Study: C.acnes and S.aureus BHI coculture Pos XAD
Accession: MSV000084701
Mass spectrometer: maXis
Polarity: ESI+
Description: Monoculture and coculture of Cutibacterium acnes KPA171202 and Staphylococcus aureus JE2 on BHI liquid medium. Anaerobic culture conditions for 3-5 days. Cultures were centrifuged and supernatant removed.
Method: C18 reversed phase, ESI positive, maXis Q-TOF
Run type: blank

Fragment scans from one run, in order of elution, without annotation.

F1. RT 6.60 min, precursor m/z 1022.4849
strong (>30%): 1022.485
medium (5-30%): 926.541 925.511 924.525 923.382 724.389 596.356 595.339 584.348 567.360 497.271 496.281 490.158 468.284 397.208 383.196 284.112 197.126

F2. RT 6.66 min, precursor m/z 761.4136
strong (>30%): 491.163 490.163 375.136 357.177 315.126 284.159 264.100 247.075 219.080 201.127 199.183 176.038 129.102
medium (5-30%): 473.137 244.092 229.118 229.067 147.109

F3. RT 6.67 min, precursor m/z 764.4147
strong (>30%): 603.242 490.160 472.149 375.134 286.138 264.100 247.075 244.094 219.081 201.123 176.038
medium (5-30%): 473.135 357.124 315.129 311.136 298.105 229.120 229.068

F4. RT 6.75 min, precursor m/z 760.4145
strong (>30%): 490.159 375.131 264.099 247.075 229.117 219.080 176.037
medium (5-30%): 603.241 315.132 286.140 246.093 244.095 201.125 200.104 199.178 187.144 147.116 129.104

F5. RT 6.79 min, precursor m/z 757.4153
strong (>30%): 490.158 375.135 357.124 315.133 264.103 247.075 229.117 219.081 201.122 176.038
medium (5-30%): 491.161 473.133 286.139 275.206 244.096 200.101 199.180 129.105

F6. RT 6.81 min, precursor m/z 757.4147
strong (>30%): 490.163 375.133 264.101 247.074 229.117 201.125 200.103 176.039
medium (5-30%): 603.245 491.164 473.138 472.147 357.123 315.126 286.139 244.093 219.081 199.181

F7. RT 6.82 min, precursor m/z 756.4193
strong (>30%): 490.159 375.132 264.101 247.075 244.093 229.119 201.123 176.038
medium (5-30%): 603.241 491.161 473.140 472.148 357.123 315.130 286.142 284.162 219.081 200.103

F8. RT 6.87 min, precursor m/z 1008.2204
strong (>30%): 603.244 490.158
medium (5-30%): 1008.221 999.496 716.333 604.249 576.249 575.265 491.160 473.149 472.150 426.165 375.132 357.123 264.101 247.072 244.091 176.036

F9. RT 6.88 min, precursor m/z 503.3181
strong (>30%): 503.319
medium (5-30%): 444.350
weak (<5%): 501.413 501.288 461.256 458.342 457.360 445.354 426.328 363.341 275.114 252.938 237.145 233.110 221.124 209.088 190.897 184.076

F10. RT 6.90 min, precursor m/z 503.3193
strong (>30%): 503.320
medium (5-30%): 445.356 444.350
weak (<5%): 461.267 355.094 345.196 334.262 306.208 207.104 197.129 184.101 167.087 166.091 157.139 126.023 120.086 112.079 107.088

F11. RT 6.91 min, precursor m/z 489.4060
strong (>30%): 489.407 444.350
medium (5-30%): 446.347 445.352 426.338
weak (<5%): 447.347 444.282 427.340 248.992

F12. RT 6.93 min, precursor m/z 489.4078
strong (>30%): 445.350 444.349
medium (5-30%): 489.407 446.347 426.338
weak (<5%): 471.389 369.275
